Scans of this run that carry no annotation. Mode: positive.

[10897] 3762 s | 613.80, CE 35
# mz  I
225.04  30
246.05  33
407.11  23
447.46  15
455.22  33
499.61  21
503.03  54
575.76  20
577.11  34
578.05  18
589.29  25
591.51  34
594.70  38
595.60  100
596.31  46
604.76  19

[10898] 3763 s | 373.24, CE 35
# mz  I
125.14  6
202.60  6
210.20  9
265.34  37
275.38  7
279.38  11
281.24  5
283.33  4
284.94  22
304.89  9
306.17  3
311.44  8
313.32  5
323.50  5
324.34  3
327.80  8
329.08  11
337.04  5
338.04  25
345.48  9
355.22  100
356.21  10

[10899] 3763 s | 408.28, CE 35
# mz  I
151.18  15
156.94  8
187.12  22
207.23  12
217.89  10
229.64  13
249.95  13
254.17  10
265.21  54
270.91  8
275.59  13
292.32  10
344.82  9
347.24  7
359.46  17
363.38  8
366.66  16
367.38  15
377.38  8
390.62  100
391.39  76
400.12  37

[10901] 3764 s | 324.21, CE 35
# mz  I
212.04  3
268.20  100

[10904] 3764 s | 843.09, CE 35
# mz  I
607.06  17
656.40  21
688.81  35
807.36  41
833.35  100

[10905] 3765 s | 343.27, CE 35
# mz  I
325.37  100

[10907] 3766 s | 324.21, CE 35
# mz  I
268.16  100

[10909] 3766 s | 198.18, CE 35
# mz  I
68.95  43
81.00  56
82.98  18
85.95  18
93.00  22
95.05  33
97.01  100
99.98  14
107.00  37
110.81  36
113.96  45
128.16  16
135.28  40
138.18  14
138.97  23
157.06  34
162.01  15
163.14  15
170.16  22
177.06  49
180.11  24
181.07  53

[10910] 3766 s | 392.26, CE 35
# mz  I
125.06  21
136.92  6
139.29  8
147.14  36
148.91  100
167.16  24
167.98  6
237.20  11
243.40  32
261.33  5
262.10  24
267.29  10
279.84  17
290.34  29
293.39  9
328.81  15
343.23  17
348.88  20
357.14  51
363.22  72
374.82  89
389.87  29

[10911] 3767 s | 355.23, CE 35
# mz  I
133.09  11
157.01  4
209.02  4
258.37  4
261.18  8
283.41  3
292.71  6
309.13  11
311.23  3
312.89  6
314.07  12
319.17  13
327.17  4
331.98  11
336.62  13
337.32  100

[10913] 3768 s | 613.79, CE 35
# mz  I
254.80  21
273.55  17
371.52  21
397.26  21
411.06  32
457.15  20
471.41  7
525.15  100
595.28  36

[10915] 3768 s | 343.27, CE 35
# mz  I
307.16  5
325.25  100

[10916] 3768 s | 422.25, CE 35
# mz  I
216.88  7
243.25  4
256.81  10
272.29  10
282.82  11
314.17  14
319.50  10
337.18  59
359.34  7
362.45  9
373.12  20
377.33  15
381.31  5
386.09  7
387.31  10
391.37  18
404.41  100
405.19  26

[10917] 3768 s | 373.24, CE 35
# mz  I
178.06  4
220.97  4
240.78  7
253.22  4
275.30  4
281.11  6
283.20  4
285.01  8
291.28  4
295.56  8
311.03  6
324.18  6
327.22  19
337.20  7
355.19  100
356.15  17

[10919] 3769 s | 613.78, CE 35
# mz  I
265.02  79
415.09  16
485.16  45
549.17  100
580.96  27
582.02  20
592.62  21
595.42  68
596.05  41

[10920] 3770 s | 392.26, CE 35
# mz  I
144.33  10
148.95  100
149.92  40
156.88  17
162.94  17
166.97  48
167.97  42
170.07  28
201.25  18
217.11  14
221.05  27
228.98  12
260.68  67
279.08  12
280.02  35
318.20  13
343.03  19
356.92  12
362.57  23
371.28  15
374.28  96
375.19  42

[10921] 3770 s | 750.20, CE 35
# mz  I
247.18  100
567.13  60

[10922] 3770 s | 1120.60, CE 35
# mz  I
725.29  14
990.44  100
1084.02  78

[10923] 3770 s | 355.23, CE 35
# mz  I
105.02  4
161.22  4
239.28  9
297.10  6
313.86  27
319.43  5
327.00  4
331.72  5
337.35  100

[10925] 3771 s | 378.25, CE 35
# mz  I
113.10  18
116.98  15
123.15  15
134.93  12
137.09  34
141.03  12
151.18  14
154.64  9
176.95  17
187.30  12
190.74  15
248.63  10
250.36  25
290.35  16
291.44  9
300.10  30
304.08  29
329.26  17
342.71  49
343.42  25
360.95  100
367.81  45

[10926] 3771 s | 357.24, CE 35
# mz  I
303.29  3
321.35  4
339.39  100

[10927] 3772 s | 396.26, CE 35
# mz  I
137.14  11
149.12  46
151.21  13
156.07  53
159.37  16
195.06  38
209.16  15
328.74  61
349.81  35
365.12  11
378.07  50
379.45  100

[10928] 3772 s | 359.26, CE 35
# mz  I
128.87  6
155.27  6
175.20  11
233.14  7
247.15  8
250.68  4
265.39  23
310.26  7
313.29  6
341.30  100
341.91  6
347.29  12
350.06  5

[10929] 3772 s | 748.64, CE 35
# mz  I
730.18  100

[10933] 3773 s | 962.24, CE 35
# mz  I
725.64  100
918.33  55
928.85  50
954.00  50
962.12  52

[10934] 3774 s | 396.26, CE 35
# mz  I
123.03  24
128.88  15
177.39  7
184.95  17
193.20  6
199.39  12
223.17  10
302.13  7
311.27  23
317.36  32
322.36  33
351.14  10
355.13  4
359.57  12
378.24  100
379.42  23
387.54  29

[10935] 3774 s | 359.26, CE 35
# mz  I
147.14  3
169.12  7
209.10  4
251.43  10
255.25  7
313.17  4
315.37  5
323.24  12
341.22  100
341.98  4

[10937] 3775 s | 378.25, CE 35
# mz  I
111.06  39
114.88  33
127.08  70
135.23  25
137.14  23
167.19  57
168.99  24
179.20  40
185.30  25
212.17  37
213.05  52
225.16  81
233.26  26
249.21  50
251.13  24
289.04  88
321.48  22
329.10  48
333.62  67
343.13  100
360.53  54
361.25  83

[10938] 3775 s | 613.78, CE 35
# mz  I
286.56  16
308.98  22
527.57  100
538.90  75
577.92  39
595.46  46
596.19  34

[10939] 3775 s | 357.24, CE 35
# mz  I
124.95  6
144.73  4
161.20  6
163.23  5
215.31  7
245.23  7
275.17  5
277.29  18
311.16  9
316.19  5
321.44  6
339.39  100

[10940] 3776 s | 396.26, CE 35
# mz  I
151.01  9
174.23  42
177.11  47
226.41  53
282.31  7
308.55  28
322.01  25
345.08  9
350.43  22
369.72  70
372.60  25
378.18  100
379.45  87

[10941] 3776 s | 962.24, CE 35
# mz  I
322.26  9
576.50  11
680.03  7
841.45  12
867.55  100
917.72  8

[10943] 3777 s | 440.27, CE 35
# mz  I
151.07  7
165.18  7
193.16  7
211.09  15
216.99  6
263.24  7
283.48  15
288.10  11
351.25  14
353.22  43
373.28  10
373.91  17
377.44  20
385.17  24
386.59  14
387.49  6
390.99  18
394.00  30
404.65  19
421.96  100
423.12  80
423.73  14

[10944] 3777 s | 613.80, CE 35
# mz  I
227.08  15
262.65  13
382.95  15
428.02  8
463.39  15
485.50  14
493.38  26
505.10  46
559.55  38
569.46  8
595.51  100
596.12  14
597.19  26
613.92  7

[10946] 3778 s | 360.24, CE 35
# mz  I
165.05  14
171.28  8
175.18  15
183.14  4
192.40  6
198.86  13
217.28  6
233.60  4
237.15  4
249.23  31
251.23  5
265.27  10
289.30  23
297.35  5
307.43  19
315.38  8
319.25  17
323.99  15
324.84  29
342.25  100
343.13  10
359.88  25

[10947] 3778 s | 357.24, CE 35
# mz  I
263.32  3
269.46  4
316.00  4
321.30  19
339.23  100
344.13  3

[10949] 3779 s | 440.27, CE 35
# mz  I
136.96  11
173.24  14
183.03  20
187.00  11
214.23  10
267.26  15
269.95  11
285.02  28
296.91  19
326.23  19
344.04  13
347.57  17
355.17  14
369.25  19
386.13  18
387.05  27
394.75  10
397.21  20
404.15  14
405.19  44
422.10  100
423.23  53

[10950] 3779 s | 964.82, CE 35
# mz  I
748.61  76
911.13  50
916.10  34
916.79  100
946.54  15
964.47  73

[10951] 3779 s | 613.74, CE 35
# mz  I
267.11  100
431.18  72
483.40  73
486.41  27
594.99  48

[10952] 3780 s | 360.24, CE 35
# mz  I
141.03  14
150.99  11
179.17  9
185.30  26
215.20  16
218.99  13
231.04  20
232.49  9
249.26  9
253.34  17
266.76  22
269.08  10
271.18  47
275.10  15
285.39  9
289.26  57
296.38  23
313.96  9
325.04  18
329.14  31
342.55  100
343.29  28

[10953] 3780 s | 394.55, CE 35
# mz  I
118.85  4
199.25  5
209.15  9
223.26  4
257.09  4
307.25  6
311.04  10
329.35  6
342.59  7
353.33  4
358.34  7
359.26  6
376.34  71
377.45  100
382.51  21

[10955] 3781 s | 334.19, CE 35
# mz  I
109.06  32
114.99  19
167.07  43
169.36  20
176.15  18
183.19  46
184.60  15
225.08  19
231.27  19
242.68  39
248.22  17
251.31  17
255.28  22
271.41  15
274.94  42
285.31  21
288.35  31
293.25  17
299.14  23
310.82  26
316.47  100
317.11  22

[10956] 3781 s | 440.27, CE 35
# mz  I
161.06  46
175.10  20
201.31  15
220.94  16
249.07  11
251.28  54
267.23  10
323.17  10
341.38  32
345.51  19
351.37  16
380.34  15
397.53  80
404.90  14
421.99  100
423.27  26

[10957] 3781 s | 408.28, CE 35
# mz  I
122.78  9
125.07  6
150.71  9
156.54  17
177.18  14
196.93  6
203.36  11
218.99  6
286.82  4
320.38  10
337.32  6
341.57  6
347.29  6
351.96  7
358.99  12
363.71  9
371.14  9
377.18  11
381.11  5
389.54  8
390.60  53
391.30  100

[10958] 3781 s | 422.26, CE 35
# mz  I
126.73  29
153.41  28
161.13  15
186.98  32
252.92  29
271.00  12
279.20  29
283.03  19
292.23  11
296.33  36
337.37  41
351.38  100
363.78  19
369.02  50
372.35  23
377.15  9
386.51  45
389.96  38
391.21  65
395.48  67
404.21  82
422.44  91

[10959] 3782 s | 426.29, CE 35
# mz  I
131.91  8
136.64  24
188.28  31
231.13  32
281.52  30
309.28  29
331.24  18
350.28  24
364.43  20
373.10  22
380.25  27
385.12  12
408.05  100
408.80  84
409.65  14
417.44  59

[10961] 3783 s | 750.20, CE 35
# mz  I
230.19  16
511.18  29
613.01  80
687.82  52
694.35  33
714.62  100
717.84  65

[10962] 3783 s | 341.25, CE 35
# mz  I
135.17  6
149.08  3
223.29  3
295.08  5
323.32  100
341.31  3

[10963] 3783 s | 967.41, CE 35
# mz  I
549.24  20
686.75  100
766.54  26
940.13  42
948.94  46
956.79  82

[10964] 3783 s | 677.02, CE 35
# mz  I
284.29  100
390.89  82

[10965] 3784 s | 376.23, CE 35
# mz  I
122.53  7
128.17  7
141.00  5
163.23  6
180.96  5
183.21  10
207.34  5
216.99  11
224.95  13
232.06  6
257.20  7
285.29  11
302.15  6
310.23  6
313.12  10
325.04  21
327.19  66
340.92  25
341.54  5
342.18  6
358.10  31
358.87  100

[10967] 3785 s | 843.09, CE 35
# mz  I
305.62  85
400.20  100
500.34  38
630.94  37
788.17  56
793.95  81

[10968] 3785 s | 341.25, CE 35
# mz  I
108.95  4
161.10  6
168.96  3
175.06  5
211.16  5
237.12  3
247.19  3
283.28  5
297.04  4
323.26  100

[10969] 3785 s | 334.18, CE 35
# mz  I
114.75  37
149.17  39
169.13  63
184.88  25
193.13  24
196.88  43
203.10  52
225.18  27
228.83  20
257.14  20
263.29  64
266.90  74
271.12  26
274.24  76
285.27  49
288.32  100
296.32  30
298.58  22
302.89  29
310.69  42
316.22  53
317.04  26

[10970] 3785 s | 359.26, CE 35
# mz  I
178.29  5
241.15  3
247.21  6
251.29  12
255.07  8
271.33  3
303.89  6
310.15  5
314.90  4
323.17  9
323.83  4
341.30  100

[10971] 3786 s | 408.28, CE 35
# mz  I
130.85  14
160.23  10
162.82  9
202.10  9
202.92  6
210.99  4
230.91  10
233.48  20
241.34  15
245.31  6
285.36  13
315.34  11
332.47  6
333.19  24
355.32  10
359.31  12
372.56  6
390.96  100
391.65  5

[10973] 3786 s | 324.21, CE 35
# mz  I
212.09  4
268.21  100

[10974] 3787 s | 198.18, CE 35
# mz  I
69.14  22
71.14  33
80.93  57
82.78  100
85.09  36
85.89  18
92.76  43
96.89  86
100.15  63
107.04  68
109.13  28
114.05  47
120.96  66
123.22  23
127.72  30
135.02  37
142.10  28
156.42  21
177.49  73
180.17  55
181.49  18
197.91  25

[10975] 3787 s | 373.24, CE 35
# mz  I
110.79  4
117.12  6
170.94  7
199.34  3
211.27  43
221.43  14
227.92  7
243.44  21
253.32  9
259.81  8
292.48  8
309.32  11
324.43  15
327.24  9
337.10  50
342.17  12
354.52  5
355.15  100
356.18  16

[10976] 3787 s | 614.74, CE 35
# mz  I
295.01  42
373.92  82
467.63  36
482.20  26
541.18  62
569.07  31
578.42  47
579.21  100
597.13  51

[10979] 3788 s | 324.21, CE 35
# mz  I
212.03  5
268.16  100

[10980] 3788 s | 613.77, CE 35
# mz  I
205.20  52
241.90  100
413.58  48
439.30  59
522.46  44
553.29  70
596.38  30

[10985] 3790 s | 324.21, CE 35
# mz  I
212.15  4
268.18  100

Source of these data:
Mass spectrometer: LTQ-FT (Thermo Fisher Scientific)
Run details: a blank or control run
Project: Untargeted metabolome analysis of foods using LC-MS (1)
